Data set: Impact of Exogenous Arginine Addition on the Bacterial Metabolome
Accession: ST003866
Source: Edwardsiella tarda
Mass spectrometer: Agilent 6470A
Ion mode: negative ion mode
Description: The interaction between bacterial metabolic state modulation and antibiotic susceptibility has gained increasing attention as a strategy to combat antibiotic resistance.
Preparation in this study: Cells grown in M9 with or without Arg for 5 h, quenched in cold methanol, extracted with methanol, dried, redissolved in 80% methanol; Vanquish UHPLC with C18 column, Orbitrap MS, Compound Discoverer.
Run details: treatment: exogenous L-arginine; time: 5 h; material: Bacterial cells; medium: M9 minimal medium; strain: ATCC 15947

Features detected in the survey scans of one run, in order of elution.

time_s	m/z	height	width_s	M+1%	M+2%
545	946.543	2.3e6	4	53	-
545	1091.618	7.6e5	3	-	-
545	116.324	7.2e5	6	-	-
545	553.297	6.6e5	22	-	-
545	602.260	5.8e5	6	-	-
545	968.524	4.8e5	3	-	-
545	118.164	5.2e5	4	-	-
546	520.301	6.7e5	4	-	-
546	120.319	5.8e5	5	-	-
546	478.111	1.4e6	2	-	-
546	484.434	1.2e6	3	-	-
546	514.891	8.2e5	9	-	-
546	115.943	5.9e5	2	-	-
546	156.583	5.7e5	6	-	-
547	120.317	1.7e6	5	-	-
547	694.319	1.6e6	4	34	-
547	617.231	1.3e6	5	29	-
547	469.257	1.3e6	5	-	-
547	558.282	1.2e6	5	29	-
547	120.565	9.6e5	6	-	-
547	120.568	4.5e5	6	-	-
547	405.016	4.2e5	8	-	-
548	395.244	2.3e6	2	-	-
548	583.351	2.2e6	5	38	-
548	673.481	2.1e6	55	-	-
548	564.294	1.2e6	12	-	-
548	534.318	1.1e6	5	36	-
548	112.962	5.4e5	8	-	-
548	564.329	5.0e5	4	-	-
548	226.994	4.3e5	9	-	-
548	116.905	4.1e5	11	-	-
548	145.922	4.0e5	8	-	-
548	242.943	3.0e6	8	-	-
548	659.466	2.2e6	60	-	-
548	158.977	1.7e6	8	-	-
548	519.796	8.2e5	10	-	-
548	391.194	7.0e5	5	-	-
548	306.919	5.8e5	9	-	-
548	566.310	5.6e5	5	-	-
548	494.289	5.4e5	4	-	-
548	138.018	4.3e5	10	-	-
548	633.200	3.8e5	7	-	-
549	596.320	2.8e6	5	40	-
549	310.930	1.6e6	9	-	-
549	580.326	1.3e6	5	29	-
549	517.304	9.1e5	5	-	-
549	475.206	8.9e5	6	-	-
549	582.879	5.5e5	11	-	-
549	249.963	5.4e5	9	-	-
549	391.001	3.9e5	7	-	-
549	453.179	3.8e5	5	-	-
549	588.253	1.7e6	4	25	-
549	356.186	1.3e6	5	29	-
549	160.975	9.5e5	8	-	-
549	396.247	9.3e5	4	-	-
549	848.507	8.8e5	4	51	-
549	656.241	7.1e5	5	33	-
549	294.952	6.6e5	8	-	-
549	791.448	5.7e5	5	-	-
549	453.297	5.3e5	2	-	-
549	238.931	4.1e5	7	-	-
550	531.195	2.3e6	6	24	-
550	552.202	6.4e5	4	-	-
550	667.170	5.3e5	5	-	-
550	362.941	4.6e5	7	-	-
550	239.059	4.5e5	10	-	-
550	113.320	3.8e5	4	-	-
550	228.204	3.2e6	6	8	-
550	129.974	2.1e6	9	-	-
550	198.931	1.5e6	9	-	-
550	599.182	1.4e6	6	26	-
550	397.582	1.1e6	6	-	-
550	392.879	1.1e6	6	-	-
550	167.010	9.4e5	10	-	-
550	592.325	8.2e5	6	-	-
550	449.414	4.1e5	4	-	-
550	551.310	4.0e5	5	-	-
550	221.946	3.9e5	9	-	-
551	226.965	1.4e6	7	-	-
551	317.951	5.0e5	9	-	-
552	561.294	3.2e6	6	25	-
552	521.298	1.9e6	5	31	-
552	395.082	1.8e6	4	22	-
552	599.346	1.5e6	5	41	-
552	395.258	1.4e6	6	-	-
552	656.884	8.6e5	10	-	-
552	506.789	5.4e5	7	42	-
552	173.925	5.0e5	11	-	-
552	509.252	7.5e5	7	-	-
552	157.010	5.2e5	8	-	-
553	557.210	2.0e6	4	28	-
553	614.330	1.6e6	5	-	-
553	625.197	1.1e6	3	-	-
553	660.469	1.0e6	47	-	-
553	581.526	8.7e5	7	-	-
553	882.488	7.1e5	4	-	-
553	917.564	6.4e5	8	-	-
553	1039.601	4.8e5	11	-	-
553	668.240	3.2e6	4	23	-
553	534.270	2.8e6	4	-	-
